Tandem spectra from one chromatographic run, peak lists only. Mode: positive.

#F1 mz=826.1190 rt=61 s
#m/z  intensità
188.0707  231
189.0726  32
205.0976  154
206.1015  23
622.0285  999
623.0319  161
624.0312  24

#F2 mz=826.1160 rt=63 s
#m/z  intensità
188.0703  301
189.0740  57
203.0531  37
205.0974  159
206.1004  27
622.0273  999
623.0312  137
624.0326  33
644.0107  59

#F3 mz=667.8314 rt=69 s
#m/z  intensità
129.1025  32
131.0806  37
133.0611  117
159.0766  47
187.1436  92
202.0807  29
203.0653  47
220.0924  80
224.1027  48
226.1546  135
242.1125  251
260.1234  73
291.1308  28
295.1771  29
327.2038  41
345.2137  42
355.2009  53
373.2105  55
455.2636  60
540.0049  62
542.3082  35
558.0097  33
601.3081  30
622.0253  999
623.0323  209
624.0303  35
656.3344  34
657.3386  26

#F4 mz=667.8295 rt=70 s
#m/z  intensità
129.1017  44
131.0832  28
133.0591  88
159.0737  34
187.1438  56
203.0701  39
220.0954  94
224.1024  64
226.1562  107
230.1102  23
242.1129  154
260.1207  77
284.1641  23
291.1326  23
323.1651  20
345.2155  33
355.1974  23
455.2609  23
540.0073  67
622.0297  999
623.0292  150
624.0381  26
667.8303  25

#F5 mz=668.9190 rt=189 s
#m/z  intensità
86.0967  62
110.0711  109
129.1022  97
130.0666  44
136.0752  53
159.0903  196
185.0878  33
186.1243  41
258.1579  67
266.1235  80
558.0134  37
622.0292  999
623.0309  103

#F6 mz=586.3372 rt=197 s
#m/z  intensità
70.0676  117
86.0968  487
110.0702  124
129.1018  785
143.1173  139
157.0979  209
171.1108  113
175.1067  160
185.0922  235
185.1643  151
199.1811  827
200.1367  116
200.1813  91
227.1755  171
254.1110  166
272.1237  102
374.2340  127
386.2051  177
386.7099  106
435.7361  202
442.2751  137
473.2509  999
473.7555  557
474.2508  92
501.2311  89
554.2432  94
572.2642  126
573.3355  91

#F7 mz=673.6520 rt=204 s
#m/z  intensità
86.0977  165
102.0538  91
110.0723  223
127.0861  247
129.1036  80
155.0800  352
156.0821  57
169.0949  86
187.0709  144
195.0875  57
213.1603  66
231.0967  999
232.1001  93
258.1439  261
270.1111  76
288.1200  859
289.1175  120
300.1151  140
315.1305  55
371.2261  117
428.1769  75
470.2975  61
499.2113  84
631.3139  165
631.8167  59
645.3119  91
645.8067  81
671.3650  65

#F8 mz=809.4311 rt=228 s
#m/z  intensità
101.0739  157
147.0777  366
198.1236  199
226.1203  800
227.1223  133
240.0999  129
241.0834  203
244.1301  131
258.1106  465
276.1216  221
340.1650  272
355.1632  376
355.2469  143
388.7430  207
441.2112  145
445.2948  177
467.2640  166
484.2125  216
501.2345  999
502.2395  210
509.3155  292
509.8184  142
523.3774  149
551.3724  777
552.3724  343
569.2720  206
776.4813  294
777.4882  173

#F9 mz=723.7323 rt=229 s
#m/z  intensità
101.0727  71
115.0879  52
130.0517  44
147.0780  219
198.1262  51
226.1211  215
227.1066  59
239.1534  42
240.1008  45
244.1315  999
245.1354  139
257.1263  45
295.1424  55
313.1550  42
324.7174  44
339.2074  64
340.1660  140
354.1804  59
355.2494  54
388.7463  74
389.2487  44
441.2156  78
445.2899  60
467.2675  86
523.3800  131
551.3725  413
552.3741  127
569.2761  85

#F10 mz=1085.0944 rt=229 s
#m/z  intensità
147.0777  96
244.1320  912
245.1361  111
256.1795  39
257.1282  44
354.1805  84
355.1655  65
355.2488  100
372.1927  93
500.2513  49
523.3754  39
551.3723  322
552.3749  112
569.2759  86
812.3992  140
813.4041  49
889.5684  75
899.5014  45
908.4288  56
963.0321  189
963.5344  181
964.0312  95
964.5403  48
1017.6337  224
1018.6331  111
1076.0852  51
1076.5796  48
1085.0940  999

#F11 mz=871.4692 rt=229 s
#m/z  intensità
101.0729  159
205.1207  219
226.1208  564
258.1117  154
333.1804  117
340.1635  259
355.1659  416
355.2484  129
372.1920  165
388.7464  232
389.2483  109
445.2902  230
445.7912  186
467.2669  237
483.2249  516
509.3188  447
509.8206  201
523.3788  148
551.3732  999
552.3738  323
569.2760  185
582.2952  170
678.9005  151
679.3995  141
687.3382  376
688.3419  110
776.4882  304
777.4893  142

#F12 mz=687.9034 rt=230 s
#m/z  intensità
70.0675  106
84.0830  181
86.0980  125
101.0727  77
115.0879  91
120.0829  246
129.1039  383
143.1200  78
198.1264  156
226.1216  599
226.1579  111
227.1238  162
239.1537  99
243.1119  99
244.0950  121
244.1687  220
256.1782  80
261.1227  127
339.2066  114
341.1468  262
355.2474  105
358.1759  999
359.1773  227
467.2634  119
523.3776  177
551.3738  539
552.3776  190
687.9030  86

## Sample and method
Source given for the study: food metagenome
MS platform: maXis
Material: food
Method: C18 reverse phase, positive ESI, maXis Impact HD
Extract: ethanol-water
Project: GFOP - Food - Plate1-26;28
Keywords: Food, Global FoodOmics, GFOP, Beverage
